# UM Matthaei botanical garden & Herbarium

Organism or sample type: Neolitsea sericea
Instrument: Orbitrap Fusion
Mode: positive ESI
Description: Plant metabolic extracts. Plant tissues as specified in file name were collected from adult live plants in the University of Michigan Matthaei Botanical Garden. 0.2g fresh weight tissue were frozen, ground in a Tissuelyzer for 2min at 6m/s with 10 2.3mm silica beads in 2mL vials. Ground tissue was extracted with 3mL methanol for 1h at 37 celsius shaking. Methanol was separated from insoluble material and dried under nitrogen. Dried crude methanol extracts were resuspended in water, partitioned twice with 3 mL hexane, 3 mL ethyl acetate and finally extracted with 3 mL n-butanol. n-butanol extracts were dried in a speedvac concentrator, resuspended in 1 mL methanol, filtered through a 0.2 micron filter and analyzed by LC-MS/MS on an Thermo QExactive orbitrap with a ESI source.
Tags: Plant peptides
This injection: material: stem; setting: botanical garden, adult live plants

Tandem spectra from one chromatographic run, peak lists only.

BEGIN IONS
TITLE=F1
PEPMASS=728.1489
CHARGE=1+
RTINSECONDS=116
123.0440 5
127.0389 3
135.0436 7
139.0387 13
151.0389 4
163.0389 8
229.0503 3
230.0802 4
240.0652 9
247.0597 8
257.0439 32
258.0752 32
258.1009 3
259.0593 4
270.0752 4
271.0592 11
284.0904 3
287.0542 6
299.0538 12
301.0702 3
378.0965 16
388.0807 12
392.1125 3
402.0957 7
406.0907 15
418.0897 5
420.1061 16
440.0961 100
482.1047 10
496.1038 3
540.1270 16
558.1326 14
576.1116 5
602.1271 6
710.1676 15
728.1591 81
END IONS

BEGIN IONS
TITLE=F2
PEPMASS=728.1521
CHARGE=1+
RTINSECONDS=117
123.0438 4
127.0390 3
135.0440 9
139.0390 12
151.0389 4
163.0390 9
240.0644 13
247.0604 7
257.0435 31
258.0754 18
259.0609 4
261.0752 4
271.0600 9
283.0590 3
287.0552 4
299.0540 10
378.0961 8
388.0786 3
402.0952 3
406.0910 9
418.0911 2
420.1079 9
422.0818 2
440.0966 96
452.0964 3
482.1089 10
496.1018 3
514.1124 3
540.1278 5
558.0982 8
576.1135 4
584.1157 3
588.1082 3
602.1273 6
710.1610 10
728.1592 100
END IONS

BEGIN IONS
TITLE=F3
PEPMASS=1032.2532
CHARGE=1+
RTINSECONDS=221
123.0441 4
127.0389 3
135.0439 11
139.0387 27
151.0383 6
163.0391 7
245.0436 4
247.0598 11
257.0438 9
258.0779 4
259.0591 4
259.0834 6
268.0596 4
271.0593 9
272.0922 4
275.0554 12
276.0847 4
283.0588 9
286.0692 5
287.0536 19
289.0697 6
299.0541 4
301.0700 8
318.0953 6
337.3950 3
409.0917 10
424.1025 7
427.1085 3
456.1274 13
466.1114 5
547.9578 3
712.1665 22
744.1905 100
745.6383 5
927.2784 3
1032.2589 3
END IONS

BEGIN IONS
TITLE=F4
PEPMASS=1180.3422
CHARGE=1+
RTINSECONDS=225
127.0388 3
237.0902 5
247.0597 3
265.0853 70
266.0916 3
275.0532 3
289.0695 3
291.0856 2
297.1115 100
314.1378 43
407.0749 2
409.0904 4
427.1024 2
579.1428 2
END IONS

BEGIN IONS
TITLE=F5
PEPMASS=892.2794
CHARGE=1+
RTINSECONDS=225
127.0392 2
265.0853 54
297.1115 100
314.1378 44
END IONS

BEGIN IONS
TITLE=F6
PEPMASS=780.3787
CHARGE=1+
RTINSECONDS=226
152.1185 3
239.7291 4
265.0849 49
297.1115 100
314.1375 52
337.3739 8
337.4076 4
462.4969 3
526.2023 4
651.6131 4
706.6900 4
745.5507 8
750.2072 4
END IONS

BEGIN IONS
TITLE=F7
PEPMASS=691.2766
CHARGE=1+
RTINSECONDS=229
265.0855 14
297.1115 26
328.1536 100
END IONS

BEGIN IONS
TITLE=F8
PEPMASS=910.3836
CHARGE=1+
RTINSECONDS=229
77.0056 2
265.0846 23
297.1115 30
328.1534 100
337.3769 3
337.4095 4
342.6818 2
528.4323 2
745.6453 3
859.7930 2
END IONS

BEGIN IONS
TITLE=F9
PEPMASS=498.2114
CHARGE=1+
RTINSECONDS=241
53.9531 1
100.1079 1
137.0596 10
139.0396 1
164.0704 2
196.0965 7
278.2577 2
282.1127 1
300.1234 3
332.1486 13
337.3762 2
337.4095 3
339.2117 1
346.1280 7
362.1602 9
498.2172 100
END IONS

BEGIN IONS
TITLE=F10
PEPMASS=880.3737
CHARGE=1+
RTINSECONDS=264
280.1089 19
296.1037 15
311.1270 100
328.1536 24
END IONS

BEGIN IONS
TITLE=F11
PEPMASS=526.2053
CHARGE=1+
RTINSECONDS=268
53.0827 1
78.0446 2
106.0337 2
137.0595 19
153.1274 5
178.0865 2
215.0366 2
222.0749 11
299.1290 2
337.4168 3
358.1280 39
362.1594 4
390.1519 12
397.7480 2
494.1833 5
526.2065 100
END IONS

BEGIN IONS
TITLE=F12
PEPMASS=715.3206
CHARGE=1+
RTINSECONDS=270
66.0584 2
141.9404 2
151.9167 2
184.8610 3
233.1168 9
234.1205 6
250.1429 5
251.1470 5
253.1865 2
280.1087 12
296.1030 12
297.1117 11
298.1194 29
311.1270 62
327.1250 4
337.3976 3
340.1536 5
358.1635 100
383.1144 3
428.6936 3
458.9713 3
END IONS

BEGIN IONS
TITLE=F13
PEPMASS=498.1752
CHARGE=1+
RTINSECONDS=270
139.0386 100
163.0386 12
181.0490 3
230.0797 4
240.0649 10
241.0731 5
242.0803 8
244.0600 5
256.0595 9
258.0757 8
259.0833 21
268.0598 20
286.0703 19
298.0701 7
318.1320 4
342.1325 9
360.1431 37
378.0958 6
396.1069 4
397.1144 13
406.0913 8
424.1012 8
480.1637 3
498.1721 61
END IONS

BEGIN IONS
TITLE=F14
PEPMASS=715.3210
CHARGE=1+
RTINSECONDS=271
135.9158 2
171.2114 2
186.2276 2
229.7464 2
233.1172 4
234.1199 3
247.0596 3
250.1428 4
251.1453 2
280.1068 11
296.1037 8
297.1113 11
298.1187 32
300.8158 2
311.1269 67
327.1207 3
340.1522 5
358.1638 100
366.2863 2
410.7494 3
END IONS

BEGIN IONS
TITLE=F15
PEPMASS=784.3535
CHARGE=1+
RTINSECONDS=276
280.1078 10
297.1106 10
298.1186 24
311.1277 67
340.1530 5
358.1636 100
360.9140 5
416.9832 5
472.7386 6
554.5997 5
END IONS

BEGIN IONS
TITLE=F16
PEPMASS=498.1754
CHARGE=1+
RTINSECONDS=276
139.0386 100
151.0380 2
163.0385 15
181.0484 3
230.0802 3
240.0645 7
242.0806 6
244.0596 6
256.0597 13
258.0755 9
259.0832 21
260.0907 2
268.0602 17
280.0585 3
285.0609 2
286.0698 20
298.0705 8
318.1308 4
342.1327 7
360.1432 53
378.0965 6
396.1055 4
397.1147 16
406.0911 8
424.1004 8
480.1642 5
498.1721 72
END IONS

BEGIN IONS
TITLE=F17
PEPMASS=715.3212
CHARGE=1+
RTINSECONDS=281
86.9625 5
198.9866 5
280.1098 14
296.1039 11
298.1194 26
311.1273 64
341.1572 6
358.1639 100
576.9128 5
587.5682 5
END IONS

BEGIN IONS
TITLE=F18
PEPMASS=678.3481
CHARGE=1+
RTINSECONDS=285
161.0600 7
175.0749 5
193.0855 11
194.0934 10
244.9754 5
249.0527 5
260.1512 5
297.1116 8
329.1377 100
346.1636 45
END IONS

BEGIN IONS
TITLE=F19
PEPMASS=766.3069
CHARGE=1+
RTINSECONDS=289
95.9374 3
105.0688 3
137.0593 3
327.1206 15
341.1372 4
359.1479 100
371.1487 12
560.2610 6
604.2529 100
766.3051 4
END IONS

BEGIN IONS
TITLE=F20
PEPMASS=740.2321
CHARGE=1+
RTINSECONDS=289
139.0390 20
143.1837 6
147.0798 7
151.0391 10
153.0544 18
165.0550 10
167.0695 11
199.7943 6
231.0662 10
245.0810 8
310.1016 7
330.1302 8
375.0859 16
404.9350 7
573.7854 8
740.2303 100
END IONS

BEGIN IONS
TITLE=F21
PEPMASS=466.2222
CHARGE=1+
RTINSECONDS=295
91.0547 1
95.0496 1
119.0499 2
121.0653 2
151.0751 37
164.0711 1
196.0981 1
284.1284 1
304.0532 2
312.1275 1
314.1396 1
316.1537 22
330.1358 2
346.1653 4
352.1073 1
466.2251 100
END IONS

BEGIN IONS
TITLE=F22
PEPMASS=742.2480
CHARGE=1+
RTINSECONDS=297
167.0709 10
332.1490 20
347.0912 9
375.0857 16
467.1046 8
558.9963 8
742.2463 100
END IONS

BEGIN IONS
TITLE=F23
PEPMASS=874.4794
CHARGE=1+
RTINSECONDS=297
249.7480 7
337.3476 7
337.3817 10
586.3362 100
630.3596 13
745.6929 15
745.8231 7
748.3845 63
780.4141 12
792.4205 12
798.4168 8
824.4440 9
END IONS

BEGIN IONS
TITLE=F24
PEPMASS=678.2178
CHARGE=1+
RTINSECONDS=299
139.0386 4
167.0694 3
168.0190 3
192.1007 5
231.0650 5
236.0907 33
250.1071 5
268.1179 13
331.9205 4
347.0927 4
375.0844 7
540.1834 14
555.6028 3
646.1847 6
654.3310 4
678.2145 100
END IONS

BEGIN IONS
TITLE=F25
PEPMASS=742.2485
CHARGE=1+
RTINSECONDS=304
75.9874 6
85.1055 5
139.0384 10
153.0547 12
225.7882 6
273.0738 7
332.1491 15
347.0897 8
375.0861 19
411.1013 8
604.2220 7
742.2487 100
END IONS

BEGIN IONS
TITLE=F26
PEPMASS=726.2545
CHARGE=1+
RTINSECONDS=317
55.9342 5
92.0565 6
231.0650 8
316.1560 12
437.0890 8
438.5075 8
502.8162 10
525.8585 8
726.2510 100
END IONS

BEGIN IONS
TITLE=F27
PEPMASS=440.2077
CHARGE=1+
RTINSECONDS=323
59.0211 3
59.9991 2
129.9169 4
181.1016 5
183.9478 3
194.0808 6
197.0956 3
215.1062 3
225.0928 4
227.1036 4
240.0640 8
261.1118 23
345.1454 8
362.1738 7
378.0979 6
405.1685 15
422.1956 100
END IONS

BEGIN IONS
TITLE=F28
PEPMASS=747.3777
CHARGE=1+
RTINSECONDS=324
64.0742 5
64.9430 4
144.9056 6
165.0543 18
179.0701 8
487.2142 14
501.2281 14
677.5521 7
747.3740 100
END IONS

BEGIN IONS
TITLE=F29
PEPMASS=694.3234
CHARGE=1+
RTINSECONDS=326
94.8965 3
124.9804 3
192.9134 3
258.1484 21
286.1431 100
287.1512 11
288.1597 5
374.3304 4
532.2692 10
694.3219 24
END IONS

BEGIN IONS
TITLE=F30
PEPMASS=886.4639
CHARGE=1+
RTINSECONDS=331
81.0338 4
82.9875 3
175.1111 4
193.1222 22
211.1316 15
216.1486 3
267.1585 100
285.1687 16
349.2167 5
367.2242 9
377.8810 4
385.2365 13
433.2582 16
441.2594 6
459.2732 59
477.2827 37
478.2424 4
END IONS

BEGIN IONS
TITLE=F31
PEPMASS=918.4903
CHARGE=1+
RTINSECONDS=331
94.0119 4
145.9203 4
193.1221 6
267.1585 57
314.0915 4
367.2267 15
385.2374 28
403.2459 8
441.2634 13
459.2732 100
477.2837 89
491.3002 12
501.2873 8
575.1176 5
600.2325 5
734.8981 5
745.5000 8
780.5889 4
END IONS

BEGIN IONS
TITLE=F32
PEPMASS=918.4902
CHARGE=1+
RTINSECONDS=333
112.8507 3
119.8930 4
214.9925 3
267.1587 51
367.2268 16
385.2369 27
403.2459 10
441.2631 8
459.2733 100
477.2835 88
491.3012 8
501.2874 7
509.3130 6
552.3390 4
567.2941 9
885.1129 4
END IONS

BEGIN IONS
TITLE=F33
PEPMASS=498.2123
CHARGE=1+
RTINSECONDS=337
72.9059 4
101.9133 4
139.0387 31
141.0963 4
159.0889 5
163.0395 11
237.0998 12
259.0847 7
286.0732 7
341.0511 5
360.1455 19
436.2123 8
454.2276 5
480.2110 8
498.2170 100
END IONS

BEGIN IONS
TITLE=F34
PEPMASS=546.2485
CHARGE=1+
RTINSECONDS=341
90.9876 1
95.9772 1
101.8581 1
137.0595 14
164.0695 1
251.1013 1
335.1935 2
364.1890 1
392.1836 4
410.1955 16
515.1725 1
546.2476 100
END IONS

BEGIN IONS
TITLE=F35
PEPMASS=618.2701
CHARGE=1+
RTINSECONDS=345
102.0149 5
137.0597 10
295.1344 7
313.0805 7
466.9627 7
580.9487 7
618.2667 100
END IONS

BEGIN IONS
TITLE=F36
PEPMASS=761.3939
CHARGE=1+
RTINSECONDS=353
307.9723 6
310.8746 6
350.7048 6
501.2281 40
563.3846 5
687.4205 6
738.5012 6
745.5169 11
761.3925 100
END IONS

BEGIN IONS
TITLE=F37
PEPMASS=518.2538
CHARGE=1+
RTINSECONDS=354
54.9623 3
222.8600 4
244.1324 13
266.1306 4
272.1277 100
273.1344 17
274.1433 22
309.8617 4
313.8167 4
403.0707 4
518.2527 62
END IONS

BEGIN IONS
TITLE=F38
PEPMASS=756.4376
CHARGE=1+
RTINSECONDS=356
125.0961 2
175.1110 3
189.1120 4
193.1222 9
223.1324 3
227.1266 3
241.1436 3
267.1582 49
339.2300 2
349.2165 5
367.2255 25
385.2359 34
403.2462 11
441.2626 8
459.2730 100
477.2837 87
491.3000 13
509.3117 8
END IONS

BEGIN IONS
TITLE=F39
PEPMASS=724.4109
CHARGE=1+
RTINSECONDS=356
59.0638 3
81.0340 7
193.1219 26
211.1326 18
230.8020 4
267.1586 100
285.1681 17
367.2265 8
385.2321 9
403.2461 4
433.2578 12
441.2651 4
459.2738 60
477.2845 31
532.4908 5
547.9341 4
605.6461 4
END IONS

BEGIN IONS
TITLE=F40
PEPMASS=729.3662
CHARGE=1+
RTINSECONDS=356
61.0214 3
79.8944 3
262.2045 3
469.2014 15
501.2307 11
729.3650 100
END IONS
